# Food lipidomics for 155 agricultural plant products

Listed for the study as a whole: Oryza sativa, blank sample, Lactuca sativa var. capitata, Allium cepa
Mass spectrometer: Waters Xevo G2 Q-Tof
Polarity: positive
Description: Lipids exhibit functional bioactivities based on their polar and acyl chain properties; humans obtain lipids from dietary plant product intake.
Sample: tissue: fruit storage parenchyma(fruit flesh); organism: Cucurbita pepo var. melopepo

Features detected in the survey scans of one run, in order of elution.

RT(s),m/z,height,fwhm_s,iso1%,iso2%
658,199.171,1.0e3,3,-,-
658,241.201,1.6e3,3,-,-
658,901.801,9.1e2,2,-,-
658,824.796,6.7e2,3,-,-
658,477.363,6.3e2,1,-,-
658,766.686,4.8e2,2,-,-
658,1012.947,1.1e3,3,-,-
658,693.434,7.1e2,2,-,-
658,780.714,5.8e2,3,-,-
658,710.462,4.8e2,4,-,-
659,190.958,1.8e3,32,-,-
659,690.492,1.7e3,3,-,-
659,782.727,1.1e3,4,-,-
659,820.734,9.0e2,7,-,-
659,768.687,6.5e2,1,-,-
659,962.899,6.2e2,2,-,-
659,450.339,1.0e3,2,-,-
659,193.143,8.1e2,6,-,-
659,902.806,7.4e2,5,-,-
659,821.749,5.3e2,5,-,-
659,834.737,5.2e2,2,-,-
659,267.150,8.6e2,3,-,-
659,838.790,5.9e2,3,-,-
659,714.506,5.2e2,2,-,-
659,877.793,4.9e2,2,-,-
659,293.177,4.9e2,2,-,-
659,237.164,4.7e2,3,-,-
659,761.627,4.6e2,4,-,-
659,795.720,4.5e2,3,-,-
660,822.759,1.8e3,4,-,-
660,836.765,1.2e3,3,-,-
660,171.152,1.0e3,2,-,-
660,179.074,6.2e2,2,-,-
660,193.131,5.2e2,2,-,-
660,849.762,5.0e2,6,-,-
660,810.734,1.4e3,1,-,-
660,949.901,6.9e2,5,-,-
660,878.818,6.9e2,4,-,-
660,852.797,4.9e2,2,-,-
660,517.295,1.7e3,25,-,-
